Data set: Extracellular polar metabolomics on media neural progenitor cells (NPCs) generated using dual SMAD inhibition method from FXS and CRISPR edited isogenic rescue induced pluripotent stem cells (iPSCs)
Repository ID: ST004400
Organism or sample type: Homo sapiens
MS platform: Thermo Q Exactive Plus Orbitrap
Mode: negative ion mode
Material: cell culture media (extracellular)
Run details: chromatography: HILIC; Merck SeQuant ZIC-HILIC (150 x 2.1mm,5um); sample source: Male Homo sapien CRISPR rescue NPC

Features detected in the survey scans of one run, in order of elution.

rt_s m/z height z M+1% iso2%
12 188.093 1.6e5 - - -
12 115.014 1.3e5 - - -
12 182.046 1.3e5 - - -
12 172.070 1.2e5 - - -
12 144.019 1.1e5 - - -
12 213.078 1.0e5 - - -
12 115.029 1.0e5 - - -
12 158.054 9.6e4 - - -
12 93.044 9.4e4 - - -
12 135.038 8.7e4 - - -
12 154.061 8.6e4 - - -
12 190.061 8.0e4 - - -
12 219.088 7.5e4 - - -
12 107.060 7.3e4 - - -
12 192.077 7.1e4 - - -
12 160.070 7.1e4 - - -
12 151.070 7.1e4 - - -
12 114.935 6.6e4 - - -
12 164.057 6.3e4 - - -
12 170.071 6.0e4 - - -
12 141.029 5.9e4 - - -
14 155.035 1.5e5 - - -
14 169.051 1.5e5 - - -
14 186.066 6.4e4 - - -
14 207.088 6.0e4 - - -
14 174.041 6.0e4 - - -
15 215.057 7.6e4 - - -
15 189.041 7.4e4 - - -
15 181.051 7.1e4 - - -
19 121.028 1.6e5 - - -
19 76.987 5.9e4 - - -
21 188.038 7.5e4 - - -
21 103.002 6.8e4 - - -
21 216.052 6.1e4 - - -
21 195.067 6.0e4 - - -
22 131.034 8.2e5 - - -
22 197.083 9.1e4 - - -
22 106.048 7.9e4 - - -
22 174.041 7.0e4 - - -
22 204.052 6.6e4 - - -
24 143.070 6.2e4 - - -
24 192.077 6.1e4 - - -
25 82.945 8.1e4 - - -
30 118.917 5.9e4 - - -
32 156.066 6.5e4 - - -
34 94.976 6.5e4 - - -
35 235.953 5.9e4 - - -
37 94.040 1.2e5 - - -
37 84.019 1.0e5 - - -
37 168.049 8.2e4 - - -
37 125.071 7.7e4 - - -
37 169.061 7.0e4 - - -
37 163.050 6.0e4 - - -
38 135.038 6.3e4 - - -
40 131.035 7.7e5 1 10 -
40 154.983 1.1e5 - - -
40 188.038 7.9e4 - - -
40 157.086 6.2e4 - - -
40 174.961 6.1e4 - - -
41 99.924 7.7e4 - - -
41 154.061 6.8e4 - - -
41 170.081 5.9e4 - - -
43 217.073 9.9e4 - - -
43 181.051 7.0e4 - - -
43 160.070 6.2e4 - - -
44 95.984 6.3e4 - - -
48 76.003 3.5e5 - - -
48 147.030 1.8e5 - - -
48 79.029 1.5e5 - - -
48 115.014 1.5e5 - - -
48 97.003 1.5e5 - - -
48 100.998 1.4e5 - - -
48 123.066 1.4e5 - - -
48 115.029 1.3e5 - - -
48 137.046 1.3e5 - - -
48 126.030 1.1e5 - - -
48 180.077 1.1e5 - - -
48 189.041 1.0e5 - - -
48 172.051 1.0e5 - - -
48 149.054 9.7e4 - - -
48 73.016 9.5e4 - - -
48 131.043 9.1e4 - - -
48 84.044 8.8e4 - - -
48 216.052 8.7e4 - - -
48 135.038 8.5e4 - - -
48 168.040 7.9e4 - - -
48 131.060 7.3e4 - - -
53 178.073 1.3e5 - - -
53 215.093 1.3e5 - - -
53 122.054 1.2e5 - - -
53 174.041 9.2e4 - - -
53 139.014 9.2e4 - - -
53 220.083 8.1e4 - - -
53 138.055 7.8e4 - - -
53 153.066 7.7e4 - - -
53 186.041 7.1e4 - - -
53 140.071 6.3e4 - - -
53 162.959 6.1e4 - - -
53 80.010 5.9e4 - - -
54 150.055 6.0e4 - - -
57 126.030 6.0e4 - - -
61 139.039 7.4e4 - - -
61 94.976 7.2e4 - - -
61 134.041 7.1e4 - - -
61 167.034 6.3e4 - - -
63 152.038 7.1e4 - - -
63 174.961 6.0e4 - - -
64 116.958 6.8e4 - - -
64 187.098 6.8e4 - - -
64 139.014 6.6e4 - - -
64 123.066 6.2e4 - - -
64 141.029 6.0e4 - - -
66 93.044 7.2e4 - - -
66 149.071 7.2e4 - - -
66 123.030 7.1e4 - - -
66 164.057 6.5e4 - - -
66 181.071 6.4e4 - - -
66 131.060 6.0e4 - - -
66 195.067 5.9e4 - - -
67 158.054 7.4e4 - - -
67 190.061 6.4e4 - - -
69 175.025 6.6e4 - - -
69 134.053 6.2e4 - - -
69 122.043 5.9e4 - - -
70 179.034 6.5e4 - - -
70 156.066 6.4e4 - - -
73 121.028 1.6e5 - - -
73 119.043 1.0e5 - - -
73 154.061 9.0e4 - - -
73 220.083 6.6e4 - - -
73 125.071 6.1e4 - - -
76 118.926 7.0e4 - - -
77 127.003 8.1e4 - - -
77 218.104 7.3e4 - - -
79 157.086 7.8e4 - - -
79 169.061 6.5e4 - - -
79 103.002 6.0e4 - - -
80 172.051 8.2e4 - - -
80 217.073 7.7e4 - - -
80 158.054 7.0e4 - - -
80 116.958 6.2e4 - - -
82 144.019 7.8e4 - - -
82 174.961 6.9e4 - - -
82 94.976 6.7e4 - - -
82 190.061 6.3e4 - - -
83 219.088 8.7e4 - - -
83 132.038 8.3e4 - - -
83 133.991 7.7e4 - - -
83 106.036 7.5e4 - - -
83 154.061 7.3e4 - - -
84 96.968 6.7e4 - - -
86 103.998 6.4e4 - - -
87 188.038 6.9e4 - - -
89 156.943 1.2e5 - - -
89 164.034 7.2e4 - - -
89 174.961 6.2e4 - - -
90 179.034 7.6e4 - - -
90 95.984 7.2e4 - - -
90 103.002 7.0e4 - - -
92 134.972 7.7e4 - - -
95 168.049 8.8e4 - - -
95 90.970 8.7e4 - - -
96 76.003 3.9e5 - - -
96 151.061 1.5e5 - - -
96 104.024 1.4e5 - - -
96 201.089 1.2e5 - - -
96 79.029 1.2e5 - - -
96 218.104 1.1e5 - - -
96 158.054 1.0e5 - - -
96 217.073 1.0e5 - - -
96 119.043 9.8e4 - - -
96 215.093 9.3e4 - - -
96 187.073 9.1e4 - - -
96 160.070 9.0e4 - - -
96 126.030 9.0e4 - - -
96 187.081 8.7e4 - - -
96 153.066 8.6e4 - - -
96 121.059 7.9e4 - - -
96 170.081 7.6e4 - - -
96 219.088 7.6e4 - - -
96 220.083 7.4e4 - - -
96 135.038 7.4e4 - - -
96 181.051 7.3e4 - - -
96 73.016 6.9e4 - - -
96 231.100 6.7e4 - - -
97 100.998 1.2e5 - - -
97 115.014 1.1e5 - - -
97 100.003 1.1e5 - - -
97 137.046 1.1e5 - - -
97 149.082 9.7e4 - - -
97 84.019 9.6e4 - - -
97 94.040 9.1e4 - - -
97 92.032 8.1e4 - - -
97 122.043 7.6e4 - - -
97 149.071 7.6e4 - - -
97 139.061 6.9e4 - - -
97 141.029 6.9e4 - - -
97 125.071 6.8e4 - - -
97 164.065 6.4e4 - - -
97 154.061 6.3e4 - - -
97 124.059 6.1e4 - - -
99 122.054 8.1e4 - - -
99 216.052 7.6e4 - - -
100 170.046 1.1e5 - - -
100 144.019 8.4e4 - - -
100 220.101 7.5e4 - - -
100 149.993 6.5e4 - - -
102 146.045 7.1e4 - - -
102 94.982 5.9e4 - - -
103 154.050 7.1e4 - - -
105 139.014 6.2e4 - - -
105 95.984 6.1e4 - - -
106 139.974 8.2e4 - - -
106 93.045 7.6e4 - - -
109 170.081 6.0e4 - - -
109 633.198 1.5e5 1 37 -
110 133.051 7.2e5 - - -
110 316.095 1.0e5 2 32 -
110 79.029 6.6e4 - - -
111 239.060 1.0e5 - - -
112 76.003 2.3e5 - - -
112 165.040 2.1e5 - - -
112 223.028 7.5e4 - - -
112 115.014 7.4e4 - - -
112 100.998 7.1e4 - - -
112 84.044 6.0e4 - - -
113 312.291 1.4e5 1 29 -
113 252.091 9.9e4 - - -
113 251.096 7.5e4 - - -
113 94.040 7.3e4 - - -
115 252.073 7.6e5 1 10 9
115 410.062 1.3e5 - - -
115 611.349 1.1e5 - - -
115 197.092 7.6e4 - - -
115 488.039 6.3e4 1 34 -
116 268.068 2.8e5 1 9 18
116 235.065 8.4e4 - - -
116 495.182 6.4e5 1 21 7
116 353.049 7.1e4 1 20 -
118 131.035 7.7e5 - - -
118 321.074 3.8e5 - - -
118 82.945 8.5e4 - - -
118 294.055 7.7e4 - - -
118 276.089 6.7e4 - - -
119 113.023 6.7e5 - - -
119 85.028 4.2e5 - - -
119 208.101 2.6e5 - - -
119 169.833 1.0e5 - - -
119 167.836 8.1e4 - - -
119 177.055 7.5e4 - - -
119 265.108 6.9e4 - - -
119 154.050 6.2e4 - - -
119 269.140 1.0e5 1 10 -
121 196.062 2.5e5 - - -
121 158.035 2.0e5 - - -
121 147.030 1.7e5 - - -
121 155.035 1.6e5 - - -
121 79.956 1.6e5 - - -
121 158.054 1.2e5 - - -
121 108.032 1.2e5 - - -
121 210.931 1.2e5 - - -
121 115.029 1.1e5 - - -
121 212.057 1.1e5 - - -
121 189.041 1.0e5 - - -
121 117.045 9.3e4 - - -
121 172.051 9.3e4 - - -
121 217.073 9.1e4 - - -
121 119.043 9.0e4 - - -
121 121.059 8.8e4 - - -
121 180.077 8.1e4 - - -
121 123.030 8.0e4 - - -
121 116.906 7.8e4 - - -
121 174.041 7.8e4 - - -
121 163.050 7.4e4 - - -
121 187.073 7.4e4 - - -
121 146.046 7.2e4 - - -
121 92.013 7.1e4 - - -
121 220.084 6.9e4 - - -
121 154.061 6.8e4 - - -
121 167.045 6.7e4 - - -
121 211.133 6.7e4 - - -
121 218.104 6.4e4 - - -
121 94.976 6.2e4 - - -
121 122.043 6.2e4 - - -
121 185.154 6.1e4 - - -
122 80.964 7.7e5 - - -
122 76.003 3.1e5 - - -
122 94.003 2.8e5 - - -
122 367.065 1.8e5 1 24 -
122 104.024 1.4e5 - - -
122 182.046 1.2e5 - - -
122 94.040 1.2e5 - - -
122 151.061 1.2e5 - - -
122 115.014 1.1e5 - - -
122 84.027 1.1e5 - - -
122 92.032 1.1e5 - - -
122 137.046 1.0e5 - - -
122 79.029 1.0e5 - - -
122 144.066 9.9e4 - - -
122 201.089 9.5e4 - - -
122 114.935 9.4e4 - - -
122 188.038 8.4e4 - - -
122 197.082 8.2e4 - - -
122 149.054 8.1e4 - - -
122 135.038 7.9e4 - - -
122 139.061 7.7e4 - - -
122 215.093 7.6e4 - - -
122 93.044 7.3e4 - - -
122 178.073 6.9e4 - - -
122 144.019 6.8e4 - - -
122 118.903 6.7e4 - - -
122 141.029 6.3e4 - - -
122 149.082 6.1e4 - - -
122 139.014 6.1e4 - - -
122 127.003 6.0e4 - - -
122 271.076 7.5e4 - - -
123 132.867 7.5e4 - - -
123 145.061 6.2e4 - - -
125 188.111 4.3e5 - - -
125 181.053 4.2e5 - - -
125 236.079 3.9e5 - - -
125 250.076 1.3e5 - - -
125 253.145 6.2e4 - - -
126 113.023 6.6e5 - - -
126 249.032 1.8e5 1 9 -
126 158.126 8.0e4 - - -
126 155.045 7.8e4 - - -
126 169.086 7.4e4 - - -
126 417.156 6.4e4 1 26 -
126 146.965 6.1e4 - - -
128 220.101 3.5e5 - - -
128 90.970 7.9e4 - - -
128 111.044 7.7e4 - - -
129 201.113 1.0e5 - - -
129 221.081 6.9e4 - - -
129 168.049 6.2e4 - - -
129 113.060 6.0e4 - - -
131 99.044 9.2e4 - - -
132 92.032 8.9e4 - - -
132 163.075 8.6e4 - - -
132 119.043 8.2e4 - - -
132 141.091 7.8e4 - - -
132 139.014 7.5e4 - - -
132 139.039 7.4e4 - - -
132 149.071 6.6e4 - - -
132 227.979 6.6e4 - - -
132 243.978 6.5e4 - - -
132 227.108 2.4e5 1 18 -
132 351.033 1.5e5 - - -
132 277.018 1.1e5 - - -
134 133.051 7.0e5 - - -
134 187.006 9.5e4 - - -
134 178.072 6.5e4 - - -
135 251.092 3.5e5 1 5 4
135 187.097 8.1e4 - - -
135 82.945 6.1e4 - - -
136 242.176 1.4e5 1 10 -
136 252.091 1.0e5 - - -
136 212.057 8.3e4 - - -
136 197.092 6.3e4 - - -
136 136.990 6.1e4 - - -
138 129.091 5.7e5 - - -
138 243.044 1.5e5 1 18 -
138 221.104 8.8e4 - - -
138 514.285 8.0e4 - - -
139 194.905 5.2e5 - - -
139 399.109 3.8e5 1 22 -
139 203.001 3.4e5 - - -
139 229.941 2.4e5 - - -
139 199.050 1.9e5 - - -
139 196.028 1.8e5 - - -
139 415.140 9.9e4 1 29 -
139 272.883 7.6e4 - - -
139 164.034 7.3e4 - - -
139 195.905 7.2e4 - - -
139 165.055 6.0e4 - - -
139 277.129 5.9e4 - - -
141 207.012 7.1e5 - - -
141 116.927 6.4e5 - - -
141 133.051 5.9e5 - - -
141 171.102 5.4e5 - - -
141 185.027 2.7e5 - - -
141 194.939 9.7e4 - - -
141 142.040 8.8e4 - - -
141 117.927 6.9e4 - - -
141 151.061 6.8e4 - - -
141 241.108 7.6e4 - - -
142 231.123 3.7e5 1 15 -
142 101.059 2.7e5 - - -
142 121.028 2.2e5 - - -
142 215.092 1.4e5 - - -
142 145.086 1.2e5 - - -
142 292.892 1.2e5 - - -
142 214.962 9.2e4 - - -
142 170.081 7.4e4 - - -
142 379.140 1.2e5 1 33 -
144 115.075 7.2e5 - - -
144 157.086 1.7e5 - - -
144 158.071 1.6e5 - - -
144 127.039 1.2e5 - - -
